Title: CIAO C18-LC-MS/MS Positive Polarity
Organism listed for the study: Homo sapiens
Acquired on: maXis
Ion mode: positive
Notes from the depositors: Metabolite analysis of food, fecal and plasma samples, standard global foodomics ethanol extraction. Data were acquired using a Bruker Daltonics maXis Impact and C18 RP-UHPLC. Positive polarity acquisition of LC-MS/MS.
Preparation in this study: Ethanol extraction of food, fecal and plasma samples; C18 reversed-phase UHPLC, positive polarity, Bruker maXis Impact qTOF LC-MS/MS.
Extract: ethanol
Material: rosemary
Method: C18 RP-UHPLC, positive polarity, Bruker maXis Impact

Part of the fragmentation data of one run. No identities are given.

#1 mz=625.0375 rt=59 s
393.9717 (0.026)
455.9894 (0.022)
475.9943 (0.027)
477.9895 (0.046)
540.0056 (0.123)
558.0170 (0.041)
622.0287 (1.000)
623.0322 (0.186)

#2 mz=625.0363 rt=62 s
393.9715 (0.027)
455.9884 (0.023)
475.9941 (0.024)
477.9899 (0.047)
540.0063 (0.121)
558.0168 (0.039)
622.0286 (1.000)
623.0315 (0.184)

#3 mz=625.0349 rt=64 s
393.9709 (0.026)
455.9887 (0.020)
475.9947 (0.024)
477.9893 (0.045)
540.0061 (0.116)
558.0174 (0.039)
622.0287 (1.000)
623.0320 (0.189)

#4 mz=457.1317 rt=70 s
121.0300 (0.053)
181.0480 (0.125)
457.1324 (1.000)

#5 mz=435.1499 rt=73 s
121.0293 (1.000)
122.0330 (0.070)
139.0403 (0.260)
201.0125 (0.098)
223.0660 (0.057)
265.0725 (0.079)
277.1052 (0.054)
283.0807 (0.076)
433.1669 (0.105)

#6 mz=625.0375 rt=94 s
393.9716 (0.024)
455.9877 (0.022)
475.9934 (0.027)
477.9903 (0.051)
540.0059 (0.124)
558.0172 (0.037)
622.0289 (1.000)
623.0319 (0.187)

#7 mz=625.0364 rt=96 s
393.9711 (0.027)
455.9891 (0.022)
475.9933 (0.024)
477.9903 (0.045)
540.0068 (0.117)
558.0178 (0.038)
622.0284 (1.000)
623.0312 (0.193)

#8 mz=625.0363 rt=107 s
393.9706 (0.027)
455.9887 (0.024)
475.9945 (0.028)
477.9899 (0.049)
540.0062 (0.120)
558.0172 (0.042)
622.0288 (1.000)
623.0319 (0.190)

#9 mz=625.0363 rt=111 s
393.9718 (0.024)
455.9878 (0.025)
475.9943 (0.025)
477.9898 (0.047)
540.0068 (0.124)
558.0168 (0.041)
622.0289 (1.000)
623.0323 (0.188)

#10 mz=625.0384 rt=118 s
393.9718 (0.024)
455.9881 (0.021)
475.9940 (0.023)
477.9888 (0.046)
540.0057 (0.115)
558.0173 (0.041)
622.0286 (1.000)
623.0319 (0.187)

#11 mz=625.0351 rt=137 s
393.9709 (0.027)
455.9884 (0.025)
475.9941 (0.028)
477.9902 (0.046)
540.0065 (0.117)
558.0164 (0.039)
622.0291 (1.000)
623.0315 (0.189)

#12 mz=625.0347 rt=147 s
393.9725 (0.025)
455.9878 (0.021)
475.9940 (0.027)
477.9899 (0.046)
540.0060 (0.125)
558.0176 (0.041)
622.0287 (1.000)
623.0318 (0.181)

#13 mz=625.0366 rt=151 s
393.9713 (0.025)
455.9875 (0.024)
475.9946 (0.029)
477.9903 (0.046)
540.0064 (0.120)
558.0172 (0.035)
622.0287 (1.000)
623.0320 (0.196)

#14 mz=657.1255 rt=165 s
142.9405 (0.032)
209.1173 (0.040)
249.1098 (0.138)
250.1113 (0.058)
251.1168 (0.038)
271.0937 (0.076)
351.0489 (1.000)
352.0534 (0.109)
353.0415 (0.035)
427.1870 (0.024)

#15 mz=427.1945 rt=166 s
203.0535 (0.033)
205.0549 (0.016)
249.1114 (0.015)
265.0753 (0.052)
267.1143 (0.015)
283.0847 (0.032)
327.0797 (0.019)
409.1852 (0.024)
425.1743 (0.027)
427.1944 (1.000)

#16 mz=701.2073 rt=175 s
161.0625 (0.052)
249.1099 (0.091)
327.1410 (0.037)
351.0524 (0.126)
395.1324 (1.000)
396.1372 (0.136)
397.1373 (0.064)
644.0051 (0.081)

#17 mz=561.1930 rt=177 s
309.1683 (0.045)
399.1424 (0.118)
559.2295 (0.044)
561.1935 (1.000)

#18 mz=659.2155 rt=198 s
127.0417 (0.018)
209.1556 (0.025)
267.1208 (0.019)
269.1358 (0.027)
271.1171 (0.036)
335.1132 (0.070)
347.0959 (0.067)
348.0952 (0.040)
411.1986 (0.195)
412.2005 (0.063)
497.1625 (0.405)
498.1629 (0.101)
499.1708 (0.049)
657.1929 (0.021)
659.2162 (1.000)

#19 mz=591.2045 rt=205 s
149.0971 (0.029)
167.0726 (0.097)
183.0671 (0.025)
202.0603 (0.058)
205.0501 (0.102)
206.0506 (0.034)
209.0811 (0.047)
219.0639 (0.025)
239.0676 (0.028)
249.0737 (0.041)
323.1454 (0.033)
325.0689 (0.073)
337.0771 (0.038)
355.0800 (0.035)
381.1187 (0.113)
395.1262 (0.067)
429.1517 (0.652)
430.1578 (0.070)
431.1615 (0.035)
433.1531 (0.030)
589.1931 (0.024)
591.2050 (1.000)

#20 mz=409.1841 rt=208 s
127.0426 (0.058)
181.0505 (0.061)
247.1298 (0.062)
297.0835 (0.060)
311.1047 (0.067)
315.1014 (0.092)
333.1115 (0.038)
339.0999 (0.041)
409.1850 (1.000)

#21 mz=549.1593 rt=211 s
161.0604 (0.080)
163.0398 (1.000)
164.0408 (0.084)
177.0564 (0.062)
179.0723 (0.057)
181.0503 (0.060)
279.0942 (0.057)
283.1105 (0.038)
295.1114 (0.058)
307.0833 (0.070)
328.0522 (0.052)
369.0833 (0.044)
488.2249 (0.037)
501.1646 (0.040)
531.1463 (0.109)
547.1582 (0.056)
549.1588 (0.565)

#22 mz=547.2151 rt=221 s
133.0666 (0.009)
137.0622 (0.043)
151.0741 (0.007)
159.0428 (0.032)
161.0596 (0.023)
167.0724 (0.007)
181.0545 (0.007)
185.0420 (0.017)
191.0724 (0.009)
322.1023 (0.013)
357.1369 (0.018)
384.1510 (0.007)
385.1628 (0.067)
386.1697 (0.020)
387.1436 (0.032)
388.1516 (0.007)
489.1465 (0.007)
517.1439 (0.009)
545.2011 (0.299)
547.2144 (1.000)

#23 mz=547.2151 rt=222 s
109.0286 (0.007)
137.0608 (0.045)
159.0412 (0.019)
161.0599 (0.027)
163.0739 (0.008)
167.0781 (0.009)
181.0511 (0.008)
235.0951 (0.010)
249.0254 (0.008)
259.0671 (0.007)
322.1056 (0.009)
342.1205 (0.008)
357.1355 (0.017)
358.1328 (0.010)
369.1274 (0.008)
384.1612 (0.011)
385.1631 (0.077)
386.1666 (0.024)
387.1443 (0.041)
388.1487 (0.008)
545.1995 (0.303)
547.2157 (1.000)

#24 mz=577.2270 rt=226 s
127.0428 (0.055)
163.0771 (0.064)
167.0706 (1.000)
168.0732 (0.125)
173.0595 (0.242)
175.0748 (0.052)
181.0499 (0.329)
185.0435 (0.055)
233.0833 (0.229)
235.0981 (0.103)
277.0950 (0.048)
297.1073 (0.058)
387.1463 (0.495)
388.1488 (0.066)
413.1619 (0.187)
414.1624 (0.060)
415.1726 (0.233)
416.1713 (0.055)
417.1535 (0.786)
418.1613 (0.167)
575.2030 (0.426)
577.2236 (0.735)

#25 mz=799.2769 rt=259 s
131.0491 (0.015)
137.0659 (0.012)
161.0602 (0.017)
167.0704 (0.015)
175.0392 (0.011)
177.0548 (0.014)
179.0681 (0.012)
191.1064 (0.011)
192.0749 (0.022)
219.0643 (0.017)
264.0943 (0.011)
351.1078 (0.058)
365.1200 (0.047)
366.1232 (0.016)
381.1124 (0.019)
417.1605 (0.012)
440.1458 (0.052)
441.1536 (0.019)
637.2266 (0.084)
638.2272 (0.035)
639.2310 (0.011)
799.2786 (1.000)

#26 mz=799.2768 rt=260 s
137.0599 (0.009)
163.0748 (0.008)
167.0685 (0.009)
181.0500 (0.009)
191.0719 (0.019)
192.0769 (0.009)
193.0847 (0.010)
209.0782 (0.016)
263.0912 (0.017)
351.1082 (0.046)
352.1051 (0.014)
363.1053 (0.013)
365.1168 (0.035)
401.1705 (0.014)
440.1490 (0.035)
441.1478 (0.018)
442.1756 (0.009)
505.1812 (0.009)
637.2256 (0.092)
638.2342 (0.030)
797.2575 (0.011)
799.2757 (1.000)

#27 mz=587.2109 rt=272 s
137.0551 (0.031)
139.1121 (0.028)
177.0545 (0.082)
179.0710 (0.031)
209.0799 (0.033)
245.0777 (0.053)
271.1189 (0.039)
279.1225 (0.037)
313.1377 (0.033)
325.0063 (0.032)
325.1636 (0.040)
327.1436 (0.040)
337.1663 (0.027)
343.0153 (0.075)
349.9662 (0.033)
361.0224 (0.031)
379.0367 (0.033)
475.9973 (0.031)
558.0146 (0.256)
561.0470 (0.029)
585.3036 (0.031)
587.2101 (1.000)

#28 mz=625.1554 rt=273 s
317.0669 (0.118)
393.9713 (0.030)
413.9786 (0.021)
455.9886 (0.024)
475.9929 (0.028)
477.9898 (0.050)
540.0065 (0.130)
541.0092 (0.021)
558.0159 (0.045)
622.0287 (1.000)
623.0319 (0.242)

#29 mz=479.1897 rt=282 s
127.0400 (0.026)
139.0086 (0.029)
177.0548 (0.026)
209.0790 (0.024)
245.0626 (0.030)
289.0540 (0.137)
295.1131 (0.025)
300.0636 (0.164)
315.0872 (1.000)
316.0906 (0.186)
317.0638 (0.042)
317.0969 (0.052)
318.0692 (0.027)
435.2009 (0.021)
479.1905 (0.037)

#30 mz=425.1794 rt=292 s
137.1334 (0.025)
139.0084 (0.022)
157.0194 (0.024)
177.0574 (0.022)
179.0700 (0.054)
205.0813 (0.022)
209.0841 (0.045)
211.0919 (0.022)
237.1112 (0.040)
245.0594 (0.025)
256.1175 (0.023)
266.1016 (0.022)
267.1204 (0.031)
269.1121 (0.023)
271.0415 (0.052)
289.0526 (0.157)
339.1772 (0.040)
363.1819 (0.027)
381.1862 (0.195)
382.1920 (0.046)
423.1987 (0.024)
425.1768 (1.000)

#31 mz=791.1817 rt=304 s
137.0592 (0.023)
139.0744 (0.023)
163.0401 (0.070)
193.0831 (0.027)
209.0804 (0.022)
283.1087 (0.032)
287.0534 (0.020)
297.1345 (0.023)
316.0568 (0.116)
317.0633 (0.110)
385.1819 (0.023)
413.1808 (0.022)
467.0982 (0.119)
468.0970 (0.034)
629.1301 (1.000)
630.1346 (0.349)
631.1321 (0.082)
632.1434 (0.029)

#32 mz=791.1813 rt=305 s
163.0402 (0.072)
316.0587 (0.405)
317.0664 (0.282)
318.0698 (0.029)
467.0999 (0.330)
468.1011 (0.078)
629.1297 (1.000)
630.1331 (0.397)
631.1337 (0.121)
632.1367 (0.022)

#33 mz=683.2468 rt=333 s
123.0442 (0.034)
137.0596 (0.027)
177.0891 (0.024)
197.0801 (0.027)
209.0779 (0.054)
211.0958 (0.025)
221.1115 (0.023)
223.0969 (0.029)
315.0891 (0.036)
335.0547 (0.027)
337.0683 (1.000)
338.0723 (0.186)
339.0763 (0.027)
339.1428 (0.028)
341.1576 (0.021)
367.0805 (0.057)
367.1689 (0.063)
369.1692 (0.127)
370.1747 (0.023)
681.0625 (0.020)
681.3378 (0.021)

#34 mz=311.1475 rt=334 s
133.0649 (0.042)
135.0460 (0.026)
168.0062 (0.241)
186.0189 (0.027)
254.0581 (0.059)
257.0466 (0.026)
272.0685 (0.274)
283.0604 (0.023)
300.0644 (1.000)

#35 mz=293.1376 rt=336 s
89.0406 (0.047)
106.0418 (0.032)
117.0341 (0.194)
118.0359 (0.039)
119.0860 (0.030)
123.0828 (0.035)
134.0351 (0.064)
139.0108 (0.026)
145.0295 (0.840)
146.0330 (0.124)
149.0606 (0.235)
161.0961 (0.034)
163.0740 (0.029)
177.0553 (1.000)
178.0594 (0.148)
179.0611 (0.035)
181.0827 (0.030)
207.1018 (0.023)
237.1069 (0.025)
291.1529 (0.025)
293.1386 (0.041)

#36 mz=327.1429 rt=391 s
97.0662 (0.083)
121.0634 (0.063)
123.0806 (0.094)
136.0166 (0.056)
173.0595 (0.056)
175.0757 (0.052)
183.0653 (0.077)
191.1087 (0.096)
195.0707 (0.057)
205.0424 (0.061)
215.1080 (0.063)
231.1358 (0.053)
240.0777 (0.080)
241.1221 (0.053)
259.1005 (0.071)
267.1728 (0.091)
268.0729 (1.000)
269.0788 (0.195)
296.0700 (0.760)
297.0764 (0.135)
299.0543 (0.085)
314.0804 (0.250)

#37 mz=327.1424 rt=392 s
149.0601 (0.074)
165.0916 (0.063)
169.1020 (0.069)
173.0607 (0.235)
175.0766 (0.073)
183.0800 (0.077)
185.0962 (0.061)
187.0755 (0.094)
191.1082 (0.300)
197.0973 (0.246)
200.0826 (0.065)
203.1077 (0.083)
205.1234 (0.076)
215.1079 (1.000)
217.1241 (0.130)
225.1284 (0.346)
229.1226 (0.186)
243.1389 (0.263)
267.1746 (0.378)
268.0739 (0.149)
285.1862 (0.498)
296.0676 (0.115)

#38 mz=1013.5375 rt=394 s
285.1862 (0.021)
353.1738 (1.000)
354.1768 (0.262)
355.1797 (0.033)
371.1841 (0.103)
372.1871 (0.023)
469.2515 (0.033)
469.7536 (0.020)
492.2538 (0.060)
492.7556 (0.040)
515.2560 (0.051)
515.7581 (0.037)
680.3469 (0.034)
680.8484 (0.034)
683.3554 (0.087)
684.3588 (0.040)

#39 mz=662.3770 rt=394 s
191.1074 (0.040)
205.1232 (0.027)
215.1076 (0.073)
225.1284 (0.032)
229.1230 (0.022)
243.1389 (0.084)
245.1542 (0.027)
267.1754 (0.208)
268.1789 (0.044)
275.1288 (0.027)
285.1862 (1.000)
286.1895 (0.246)
287.1948 (0.034)
289.1444 (0.067)
303.1964 (0.205)
304.1999 (0.040)
313.1809 (0.045)
331.1917 (0.860)
332.1945 (0.240)
333.1975 (0.036)

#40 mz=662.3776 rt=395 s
191.1075 (0.046)
205.1231 (0.031)
215.1076 (0.083)
217.1231 (0.021)
225.1283 (0.035)
229.1234 (0.025)
243.1389 (0.095)
245.1545 (0.033)
267.1754 (0.233)
268.1790 (0.049)
275.1287 (0.032)
285.1862 (1.000)
286.1895 (0.268)
287.1952 (0.036)
289.1447 (0.071)
303.1965 (0.213)
304.1997 (0.043)
313.1809 (0.051)
331.1917 (0.900)
332.1947 (0.240)
333.1976 (0.034)

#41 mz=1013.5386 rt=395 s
285.1860 (0.022)
353.1737 (1.000)
354.1768 (0.254)
355.1798 (0.029)
371.1841 (0.102)
372.1874 (0.022)
469.2516 (0.033)
469.7531 (0.021)
492.2536 (0.061)
492.7558 (0.044)
515.2560 (0.053)
515.7576 (0.037)
680.3468 (0.034)
680.8480 (0.035)
683.3555 (0.084)
684.3586 (0.038)

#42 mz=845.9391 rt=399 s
285.1859 (0.977)
286.1903 (0.183)
331.1932 (0.438)
446.2491 (0.404)
446.7521 (0.165)
447.2551 (0.273)
469.2513 (0.954)
469.7513 (0.667)
470.2551 (0.304)
492.2534 (1.000)
492.7553 (0.681)
493.2571 (0.245)
493.7595 (0.151)
501.7633 (0.153)
513.2301 (0.167)
513.2638 (0.148)
513.3563 (0.168)
515.2532 (0.844)
515.7599 (0.557)
516.2571 (0.258)
517.2595 (0.184)
680.3441 (0.161)

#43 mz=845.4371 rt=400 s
267.1760 (0.145)
285.1863 (1.000)
286.1908 (0.211)
331.1921 (0.194)
446.2477 (0.389)
446.7493 (0.257)
447.2538 (0.276)
469.2514 (0.975)
469.7524 (0.643)
470.2548 (0.312)
470.7574 (0.134)
492.2536 (0.825)
492.7551 (0.632)
493.2581 (0.246)
501.2593 (0.125)
515.2558 (0.728)
515.7571 (0.393)
516.2584 (0.209)
671.3264 (0.114)
680.3471 (0.129)
680.8492 (0.140)
699.3226 (0.147)

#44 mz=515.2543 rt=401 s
191.1081 (0.127)
197.0964 (0.148)
215.1066 (0.419)
225.1280 (0.148)
243.1382 (0.204)
267.1748 (0.657)
278.1246 (0.354)
285.1866 (1.000)
286.1899 (0.380)
287.1336 (0.353)
313.1657 (0.504)
313.6685 (0.180)
322.1698 (0.427)
323.1340 (0.202)
331.1884 (0.128)
341.1453 (0.208)
359.1551 (0.316)
375.1458 (0.137)
377.1640 (0.294)
446.2467 (0.326)
446.7505 (0.148)
469.2533 (0.144)

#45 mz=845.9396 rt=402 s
267.1759 (0.177)
285.1862 (1.000)
286.1895 (0.213)
313.1655 (0.156)
322.1705 (0.124)
331.1910 (0.126)
446.2491 (0.558)
446.7499 (0.350)
447.2540 (0.287)
447.7569 (0.132)
469.2511 (0.925)
469.7526 (0.584)
470.2561 (0.270)
492.2535 (0.681)
492.7548 (0.428)
493.2568 (0.174)
515.2559 (0.516)
515.7570 (0.352)
516.2584 (0.139)
671.3256 (0.115)
680.3469 (0.147)
680.8480 (0.153)

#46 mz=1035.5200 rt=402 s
331.1651 (0.020)
353.1726 (0.028)
373.1400 (0.299)
374.1433 (0.059)
375.1554 (1.000)
376.1589 (0.211)
377.1694 (0.141)
378.1744 (0.029)
705.3376 (0.277)
706.3411 (0.118)
707.3445 (0.028)

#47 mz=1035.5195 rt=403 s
331.1659 (0.023)
353.1736 (0.041)
373.1399 (0.272)
374.1430 (0.059)
375.1555 (1.000)
376.1585 (0.230)
377.1697 (0.135)
378.1732 (0.027)
705.3377 (0.241)
706.3403 (0.102)
707.3432 (0.024)

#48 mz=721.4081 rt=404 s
209.0781 (0.047)
215.1082 (0.049)
237.1133 (0.080)
267.1760 (0.135)
285.1859 (1.000)
286.1891 (0.186)
289.1429 (0.055)
303.1971 (0.194)
304.1992 (0.051)
313.1790 (0.055)
331.1913 (0.968)
332.1941 (0.159)
353.1698 (0.056)
375.1546 (0.058)
389.1866 (0.065)
391.2133 (0.068)
391.2451 (0.149)
393.1913 (0.057)
393.2230 (0.064)
393.2608 (0.104)
395.1700 (0.049)
395.2046 (0.089)

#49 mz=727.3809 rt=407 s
123.0429 (0.026)
209.0786 (0.032)
237.1123 (0.021)
307.1689 (0.058)
353.1730 (0.422)
354.1755 (0.123)
355.1807 (0.021)
357.1530 (0.024)
371.1825 (0.024)
395.1832 (0.027)
397.1990 (1.000)
398.2025 (0.226)
399.2028 (0.045)
401.1794 (0.025)
415.2100 (0.081)
416.2114 (0.022)

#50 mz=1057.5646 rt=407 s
353.1737 (1.000)
354.1770 (0.237)
355.1804 (0.031)
371.1820 (0.048)
395.1837 (0.042)
397.2006 (0.457)
398.2029 (0.096)
399.2066 (0.027)
415.2094 (0.046)
683.3574 (0.098)
684.3550 (0.055)
727.3208 (0.048)
727.3808 (0.073)
728.3784 (0.031)

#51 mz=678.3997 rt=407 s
123.0426 (0.030)
197.0802 (0.031)
267.1744 (0.048)
271.1160 (0.023)
285.1857 (0.354)
286.1890 (0.081)
289.1419 (0.031)
303.1994 (0.038)
307.1691 (0.122)
331.1907 (0.316)
332.1961 (0.067)
345.1524 (0.050)
347.1802 (0.022)
349.1649 (0.030)
349.2348 (0.066)
351.1801 (0.035)
353.1731 (1.000)
354.1768 (0.022)
371.1845 (0.083)

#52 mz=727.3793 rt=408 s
123.0415 (0.096)
137.0588 (0.091)
181.0844 (0.072)
193.0823 (0.057)
197.0795 (0.060)
207.0961 (0.049)
209.0807 (0.091)
237.1103 (0.076)
253.1078 (0.047)
267.1236 (0.063)
307.1642 (0.048)
351.1800 (0.047)
353.1720 (0.514)
376.2191 (0.047)
395.1718 (0.083)
395.2321 (0.053)
397.1989 (1.000)
398.2004 (0.206)
399.1615 (0.078)
399.2007 (0.181)
401.1841 (0.055)
415.2127 (0.077)

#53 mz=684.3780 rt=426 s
287.2016 (0.054)
309.1835 (0.121)
353.1734 (0.046)
355.1889 (1.000)
356.1921 (0.159)
373.1993 (0.028)

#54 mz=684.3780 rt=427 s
287.2012 (0.051)
309.1839 (0.127)
310.1873 (0.021)
353.1733 (0.041)
355.1890 (1.000)
356.1921 (0.163)
373.1995 (0.026)

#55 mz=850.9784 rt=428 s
191.1076 (0.195)
205.1233 (0.269)
287.2018 (1.000)
288.2052 (0.207)
315.1875 (0.069)
338.1825 (0.107)
449.2717 (0.212)
449.7731 (0.107)
472.2748 (0.478)
472.7762 (0.293)
473.2774 (0.108)
495.2764 (0.697)
495.7783 (0.456)
496.2799 (0.171)
518.2791 (0.496)
518.7806 (0.348)
519.2814 (0.149)
657.3482 (0.091)
675.3566 (0.187)
676.3593 (0.078)
703.3518 (0.471)
704.3546 (0.211)

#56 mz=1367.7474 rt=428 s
657.3454 (0.030)
675.3568 (0.078)
676.3599 (0.033)
703.3514 (1.000)
704.3547 (0.438)
705.3566 (0.106)
706.3594 (0.021)
721.3619 (0.148)
722.3658 (0.065)
1035.5485 (0.475)
1036.5518 (0.295)
1037.5559 (0.108)
1038.5555 (0.031)

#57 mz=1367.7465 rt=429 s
657.3450 (0.035)
675.3572 (0.085)
676.3613 (0.041)
703.3517 (1.000)
704.3557 (0.424)
705.3574 (0.105)
706.3580 (0.025)
721.3622 (0.132)
722.3648 (0.055)
1035.5493 (0.389)
1036.5521 (0.261)
1037.5536 (0.096)
1038.5582 (0.030)

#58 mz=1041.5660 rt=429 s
375.1548 (0.023)
377.1711 (1.000)
378.1747 (0.225)
379.1768 (0.034)
709.3698 (0.113)
710.3713 (0.050)

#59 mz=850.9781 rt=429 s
191.1075 (0.193)
205.1230 (0.286)
287.2018 (1.000)
288.2052 (0.200)
338.1844 (0.091)
449.2718 (0.199)
449.7733 (0.133)
472.2740 (0.458)
472.7762 (0.303)
473.2756 (0.133)
495.2767 (0.677)
495.7776 (0.448)
496.2768 (0.196)
518.2798 (0.550)
518.7814 (0.318)
519.2820 (0.179)
521.2872 (0.131)
657.3463 (0.109)
675.3588 (0.185)
703.3517 (0.471)
704.3578 (0.224)
721.3620 (0.068)

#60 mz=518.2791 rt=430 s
123.0432 (0.189)
191.1073 (0.835)
192.1090 (0.199)
197.0775 (0.182)
205.1236 (1.000)
209.0771 (0.136)
217.1240 (0.445)
218.1254 (0.149)
267.1325 (0.199)
274.1435 (0.169)
276.1382 (0.175)
287.2015 (0.891)
288.2056 (0.283)
306.1745 (0.138)
315.1797 (0.488)
315.6824 (0.139)
324.1863 (0.169)
324.6832 (0.161)
338.1841 (0.142)
357.1479 (0.138)
375.1483 (0.144)
449.7742 (0.160)

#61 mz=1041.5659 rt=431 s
377.1709 (1.000)
378.1741 (0.223)
379.1767 (0.026)
709.3688 (0.114)
710.3722 (0.042)

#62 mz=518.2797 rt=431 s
123.0419 (0.267)
181.0854 (0.181)
191.1077 (0.858)
192.1111 (0.179)
197.0799 (0.147)
205.1233 (1.000)
217.1240 (0.293)
231.1394 (0.156)
267.1335 (0.182)
276.1384 (0.331)
287.2010 (0.763)
288.2035 (0.273)
306.1711 (0.182)
307.1697 (0.194)
315.1797 (0.417)
315.6811 (0.178)
324.1876 (0.440)
325.1461 (0.170)
343.1575 (0.144)
353.1727 (0.217)
361.1724 (0.144)
379.1823 (0.163)

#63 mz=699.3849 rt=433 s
97.0652 (0.067)
123.0413 (0.134)
179.0690 (0.084)
197.0797 (0.140)
209.0810 (0.140)
211.0949 (0.069)
223.0940 (0.070)
253.1030 (0.081)
287.2034 (0.092)
309.1852 (0.067)
323.1484 (0.075)
353.1663 (0.074)
355.1884 (0.416)
357.1562 (0.072)
367.1875 (1.000)
368.1932 (0.187)
369.1520 (0.087)
369.1947 (0.080)
371.1673 (0.069)
385.1996 (0.125)
575.5056 (0.081)
697.3317 (0.067)
